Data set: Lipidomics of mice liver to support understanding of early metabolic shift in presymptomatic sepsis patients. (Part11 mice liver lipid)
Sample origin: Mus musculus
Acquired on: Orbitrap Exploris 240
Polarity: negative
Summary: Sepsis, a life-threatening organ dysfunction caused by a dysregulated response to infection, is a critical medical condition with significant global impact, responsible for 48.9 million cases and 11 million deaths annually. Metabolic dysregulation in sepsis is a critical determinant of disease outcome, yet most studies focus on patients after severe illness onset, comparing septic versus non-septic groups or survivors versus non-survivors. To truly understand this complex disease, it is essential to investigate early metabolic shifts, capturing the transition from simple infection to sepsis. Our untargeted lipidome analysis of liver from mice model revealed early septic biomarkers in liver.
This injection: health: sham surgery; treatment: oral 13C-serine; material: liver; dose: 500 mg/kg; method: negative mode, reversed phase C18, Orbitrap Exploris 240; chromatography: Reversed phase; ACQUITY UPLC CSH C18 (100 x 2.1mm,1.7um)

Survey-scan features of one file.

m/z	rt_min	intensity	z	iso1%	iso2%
1007.148	5.80	1.2e5	1	95	-
956.150	5.82	8.7e4	1	80	67
893.155	5.83	3.9e5	1	89	74
1009.124	5.83	3.7e5	1	82	79
803.105	5.83	1.8e5	1	56	59
931.130	5.83	9.3e4	1	69	-
929.131	5.83	8.4e4	1	92	-
733.549	5.84	1.0e5	1	45	-
780.042	5.85	1.6e5	1	38	40
778.044	5.85	1.4e5	1	69	-
1028.049	5.85	1.2e5	1	62	97
788.073	5.85	1.0e5	1	43	70
769.148	5.87	3.7e5	1	51	44
883.534	5.88	3.9e5	-	-	-
927.522	5.89	7.9e4	1	68	-
836.544	5.92	2.7e5	1	54	19
200.859	5.92	1.4e5	-	-	-
249.978	5.93	2.3e5	1	14	-
235.926	5.93	2.0e5	-	-	-
225.897	5.93	1.3e5	-	-	-
831.113	5.95	1.2e5	1	64	68
803.121	5.95	8.7e4	-	-	-
909.091	5.95	6.7e4	1	63	54
878.033	5.96	3.5e5	1	70	80
868.531	5.96	2.8e5	1	53	17
870.001	5.96	2.7e5	1	68	54
806.135	5.96	2.5e5	1	72	62
868.003	5.96	2.2e5	1	68	-
930.501	5.96	1.4e5	1	58	28
790.516	5.96	1.1e5	-	-	-
888.061	5.96	7.0e4	1	68	65
802.121	5.97	9.4e4	-	-	-
936.519	5.97	9.2e4	1	47	-
783.112	5.98	1.6e5	1	42	-
998.489	5.98	9.9e4	1	58	-
565.281	6.00	1.1e5	-	-	-
220.814	6.00	6.9e4	-	-	-
504.134	6.02	8.5e4	-	-	-
854.495	6.04	2.7e5	1	56	20
204.974	6.04	2.0e5	-	-	-
229.874	6.04	9.8e4	-	-	-
313.054	6.04	8.7e4	-	-	-
346.018	6.05	3.9e5	-	-	-
252.997	6.05	2.0e5	-	-	-
916.465	6.05	1.9e5	-	-	-
502.137	6.05	1.4e5	-	-	-
274.960	6.05	9.4e4	-	-	-
1038.477	6.05	8.1e4	-	-	-
900.576	6.05	7.2e4	-	-	-
607.328	6.06	1.8e5	-	-	-
902.523	6.06	1.5e5	1	52	-
271.007	6.06	1.4e5	-	-	-
892.531	6.06	1.3e5	-	-	-
908.518	6.06	1.2e5	1	69	-
984.453	6.06	1.2e5	-	-	-
865.072	6.06	9.7e4	-	-	-
602.482	6.06	8.9e4	-	-	-
211.949	6.06	8.3e4	-	-	-
246.965	6.06	7.0e4	-	-	-
746.169	6.07	3.5e5	1	64	45
719.149	6.07	3.0e5	1	61	82
986.534	6.07	2.5e5	1	72	-
817.151	6.07	1.6e5	-	-	-
828.562	6.07	1.5e5	1	44	-
866.068	6.07	1.4e5	-	-	-
922.482	6.07	1.3e5	1	38	-
854.042	6.07	1.3e5	1	53	66
306.937	6.07	1.2e5	-	-	-
867.549	6.07	1.1e5	-	-	-
864.070	6.07	9.8e4	-	-	-
1117.497	6.07	8.7e4	-	-	-
840.531	6.08	3.1e5	1	50	45
593.122	6.08	2.1e5	1	53	-
819.150	6.08	7.9e4	1	65	-
1110.477	6.08	7.8e4	-	-	-
976.504	6.08	7.4e4	-	-	-
980.517	6.09	3.9e5	1	62	20
1048.505	6.09	2.5e5	1	63	-
970.489	6.09	1.1e5	-	-	-
1054.523	6.09	9.3e4	1	63	-
934.522	6.09	8.7e4	-	-	-
935.529	6.09	8.2e4	-	-	-
201.071	6.10	1.7e5	-	-	-
1005.093	6.10	1.3e5	-	-	-
965.190	6.10	1.3e5	-	-	-
1116.492	6.10	1.3e5	-	-	-
954.503	6.10	1.1e5	-	-	-
893.534	6.10	7.2e4	-	-	-
979.135	6.11	2.8e5	-	-	-
203.074	6.11	2.1e5	-	-	-
804.480	6.11	1.6e5	1	70	-
964.107	6.11	1.3e5	-	-	-
862.560	6.11	1.2e5	-	-	-
1007.093	6.11	1.1e5	-	-	-
866.450	6.11	9.9e4	-	-	-
1028.114	6.11	7.3e4	-	-	-
1018.083	6.12	2.8e5	-	-	-
1016.086	6.12	2.5e5	1	99	-
1026.113	6.12	2.0e5	-	-	-
990.203	6.12	1.8e5	-	-	-
